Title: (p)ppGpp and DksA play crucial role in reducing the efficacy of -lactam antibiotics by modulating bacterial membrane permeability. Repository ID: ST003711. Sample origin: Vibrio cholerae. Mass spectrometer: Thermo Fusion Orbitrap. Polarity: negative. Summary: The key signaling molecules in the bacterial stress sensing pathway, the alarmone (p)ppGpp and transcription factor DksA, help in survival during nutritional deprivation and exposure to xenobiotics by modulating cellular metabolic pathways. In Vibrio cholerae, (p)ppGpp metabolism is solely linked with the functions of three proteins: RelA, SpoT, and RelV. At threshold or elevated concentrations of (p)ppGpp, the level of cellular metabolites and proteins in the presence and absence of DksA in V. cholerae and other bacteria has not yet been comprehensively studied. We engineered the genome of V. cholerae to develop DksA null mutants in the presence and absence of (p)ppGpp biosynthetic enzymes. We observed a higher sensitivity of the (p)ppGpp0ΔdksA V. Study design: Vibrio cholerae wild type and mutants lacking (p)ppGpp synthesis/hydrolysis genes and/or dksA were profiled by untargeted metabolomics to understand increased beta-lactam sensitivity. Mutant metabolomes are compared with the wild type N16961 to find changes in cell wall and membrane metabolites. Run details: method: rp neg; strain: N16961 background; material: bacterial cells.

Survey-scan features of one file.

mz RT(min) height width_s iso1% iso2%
551.0325 11.33 8.5e3 93 - -
262.9762 11.33 6.2e3 30 - -
185.0067 11.33 3.9e3 17 - -
637.0109 11.36 1.0e4 39 - -
351.2004 11.36 1.0e4 21 - -
463.0221 11.36 8.0e3 42 - -
495.0279 11.36 6.4e3 70 - -
295.1375 11.36 6.0e3 32 - -
466.9966 11.36 5.9e3 10 - -
322.9774 11.36 4.7e3 10 - -
593.0065 11.36 4.4e3 19 - -
371.0148 11.39 5.8e3 44 - -
436.9863 11.39 5.3e3 19 - -
832.5349 11.39 4.5e3 17 - -
142.9924 11.42 6.3e3 60 - -
84.9254 11.42 6.2e3 9 - -
461.0059 11.42 4.8e3 16 - -
337.5438 11.45 2.1e4 11 - -
340.8686 11.45 2.0e4 11 - -
339.2659 11.45 1.1e4 14 - -
117.1079 11.45 9.0e3 16 - -
693.3248 11.45 7.2e3 9 - -
683.7095 11.45 6.6e3 9 - -
342.9998 11.45 6.5e3 42 - -
521.0047 11.45 4.1e3 11 - -
692.5035 11.48 1.3e4 28 - -
218.9886 11.48 9.4e3 17 - -
348.9929 11.48 5.9e3 46 - -
391.6520 11.48 4.9e3 12 - -
339.2805 11.51 1.1e4 11 - -
619.4349 11.51 8.4e3 42 - -
339.0075 11.51 5.9e3 20 - -
145.9234 11.51 5.7e3 23 - -
347.0137 11.51 5.2e3 21 - -
246.9812 11.51 5.1e3 17 - -
361.0099 11.51 4.6e3 16 - -
190.9937 11.54 9.7e3 81 - -
355.1949 11.54 9.4e3 18 - -
435.2518 11.57 2.8e4 9 - -
339.2760 11.57 2.3e4 18 - -
